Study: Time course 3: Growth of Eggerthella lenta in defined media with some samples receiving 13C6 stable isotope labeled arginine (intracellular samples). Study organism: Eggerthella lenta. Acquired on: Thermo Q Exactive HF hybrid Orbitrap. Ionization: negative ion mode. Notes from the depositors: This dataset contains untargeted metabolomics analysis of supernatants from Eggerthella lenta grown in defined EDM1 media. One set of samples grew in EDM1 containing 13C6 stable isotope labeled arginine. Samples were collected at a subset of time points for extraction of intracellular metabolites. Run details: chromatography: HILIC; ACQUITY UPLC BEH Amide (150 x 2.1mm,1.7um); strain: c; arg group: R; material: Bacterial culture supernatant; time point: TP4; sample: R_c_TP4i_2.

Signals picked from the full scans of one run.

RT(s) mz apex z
281 169.8341 1.3e4 -
282 195.9061 1.2e5 -
282 213.8836 9.1e4 -
282 265.8775 7.0e4 -
282 185.0127 3.6e4 -
282 213.9169 2.1e4 -
282 146.9414 1.8e4 -
282 211.9148 1.5e4 -
282 164.0354 1.4e4 -
282 151.0071 1.3e4 -
283 244.8972 2.5e4 -
283 102.9336 1.6e4 -
284 61.9974 4.2e4 -
284 190.9782 3.1e4 -
284 214.9393 3.1e4 -
284 187.9072 2.4e4 -
284 212.1332 2.2e4 -
284 190.9391 1.8e4 -
284 484.7906 1.7e4 -
284 231.8712 1.7e4 -
284 131.0826 1.6e4 -
284 189.9065 1.5e4 -
284 146.9448 1.3e4 -
285 207.9311 4.9e4 -
285 118.9269 1.5e4 -
285 390.8381 1.4e4 -
285 114.0197 1.3e4 -
286 145.9418 1.2e5 -
286 91.0203 4.4e4 -
286 275.9062 3.7e4 -
286 190.8886 2.0e4 -
286 91.0000 2.0e4 -
286 190.9178 1.9e4 -
286 355.8499 1.9e4 -
286 136.8944 1.3e4 -
287 345.8201 1.3e4 -
287 191.9285 3.5e4 -
287 146.9060 2.3e4 -
287 91.0092 1.3e4 -
288 307.8562 5.7e4 -
288 388.8421 3.7e4 -
288 214.9353 2.2e4 -
288 185.8959 2.0e4 -
288 214.8922 1.6e4 -
288 184.9150 1.6e4 -
288 146.9690 1.6e4 -
289 170.8842 7.4e4 -
289 190.8785 2.5e4 -
289 403.8319 2.3e4 -
289 163.9289 6.2e4 -
289 90.9875 4.5e4 -
289 180.0160 3.1e4 -
289 190.9754 2.7e4 -
289 187.9066 2.3e4 -
289 212.1296 2.1e4 -
289 132.0489 2.1e4 -
289 223.9121 2.1e4 -
289 200.0931 1.4e4 -
290 161.8847 2.5e4 -
290 104.9281 1.9e4 -
291 112.9900 2.1e4 -
291 334.8640 1.9e4 -
291 285.1264 1.5e4 -
292 312.0954 1.3e5 1
292 336.8591 1.3e5 -
292 173.1045 1.2e5 -
292 122.8941 7.4e4 -
292 329.0855 5.1e4 -
292 353.8491 3.0e4 -
292 146.9717 2.6e4 -
292 302.0662 1.5e4 -
292 187.8714 1.4e4 -
292 100.9047 1.4e4 -
292 146.9454 1.3e4 -
292 140.9861 6.5e4 -
292 159.8869 4.4e4 -
292 359.1253 3.8e4 -
292 205.9235 1.8e4 -
292 263.9200 1.8e4 -
292 277.8770 1.5e4 -
292 187.8503 1.4e4 -
292 281.9502 1.4e4 -
292 357.8266 1.4e4 -
292 343.8205 1.3e4 -
292 157.8719 1.3e4 -
293 338.8594 5.1e4 -
293 190.8810 3.2e4 -
293 214.8233 2.9e4 -
293 269.8453 1.5e4 -
293 179.1247 1.3e4 -
294 192.9329 2.1e4 -
295 126.0561 1.3e4 -
295 189.8539 1.5e4 -
296 135.0107 6.2e4 -
296 91.0072 2.8e4 -
296 101.9520 2.1e4 -
296 191.9796 1.8e4 -
297 123.9020 3.9e4 -
298 340.8550 1.7e4 -
298 148.9428 1.6e4 -
298 222.9136 2.6e4 -
298 155.8971 2.5e4 -
298 214.8194 2.1e4 -
298 352.8533 1.6e4 -
299 190.9784 2.6e4 -
301 130.0510 1.4e5 -
301 145.0256 5.4e4 -
301 229.8744 3.6e4 -
301 183.8982 2.9e4 -
301 271.9216 1.3e4 -
301 319.8276 1.3e4 -
301 187.8160 2.3e4 -
302 91.0202 5.7e4 -
304 100.9049 1.2e4 -
305 61.9793 4.2e4 -
305 186.8643 3.2e4 -
305 187.8140 3.1e4 -
305 335.8624 2.7e4 -
305 212.0185 2.4e4 -
305 189.8098 2.0e4 -
305 255.8956 1.6e4 -
305 229.9731 1.4e4 -
305 328.8287 1.4e4 -
306 75.0088 4.9e4 -
306 103.0038 3.4e4 -
306 191.9286 3.2e4 -
306 124.8912 2.3e4 -
306 176.9493 1.7e4 -
306 199.8053 1.4e4 -
306 282.9146 1.3e4 -
306 210.8675 1.3e4 -
306 158.0460 1.3e4 -
307 118.0510 1.8e5 -
307 130.0510 1.6e5 -
307 199.8870 8.4e4 -
307 61.9977 3.4e4 -
307 187.9107 2.5e4 -
307 248.9342 1.7e4 -
307 117.0212 1.4e4 -
308 90.9872 4.1e4 -
309 275.8800 4.7e4 -
309 150.9163 1.2e4 -
309 87.0089 8.6e4 -
309 326.8304 3.2e4 -
309 214.9359 2.0e4 -
310 153.9001 6.9e4 -
310 135.0107 5.4e4 -
310 155.8742 2.1e4 -
310 190.9183 1.5e4 -
310 172.9914 1.5e4 -
310 95.0252 1.2e4 -
311 111.0201 1.7e5 -
311 100.9047 1.5e4 -
311 146.9418 1.4e4 -
311 358.8466 1.3e4 -
311 128.0377 1.3e4 -
312 187.8710 1.9e4 -
312 188.8878 1.7e4 -
312 337.8619 1.5e4 -
312 118.0510 1.7e5 -
312 190.8588 4.0e4 -
312 161.0457 2.5e4 -
312 139.8728 1.9e4 -
312 212.0635 1.6e4 -
312 187.8536 1.6e4 -
312 125.8992 1.4e4 -
312 192.8559 1.3e4 -
313 141.0307 3.1e4 -
313 297.8275 1.7e4 -
314 119.0350 6.1e4 -
315 146.9717 2.1e4 -
316 134.8946 1.6e4 -
317 131.0543 2.4e4 -
317 195.8947 1.8e4 -
318 118.0510 1.9e5 -
318 116.0718 1.5e5 -
318 119.0350 7.5e4 -
318 91.0067 3.4e4 -
318 112.9642 2.1e4 -
318 212.0199 2.0e4 -
320 130.0510 1.6e5 -
320 207.0513 2.2e4 -
320 91.0004 2.2e4 -
320 116.9961 1.5e4 -
320 174.1078 1.4e4 -
320 316.8016 1.7e4 -
320 145.0700 1.6e4 -
320 143.0544 1.5e4 -
321 170.9970 4.6e4 -
321 93.0080 4.1e4 -
322 387.8431 2.1e4 -
323 89.0245 1.7e5 -
323 91.0195 5.5e4 -
323 113.0077 2.3e4 -
323 190.9761 2.3e4 -
323 189.9054 2.0e4 -
323 236.9010 1.9e4 -
323 212.9994 1.3e4 -
323 146.9983 1.3e4 -
323 130.0510 1.6e5 -
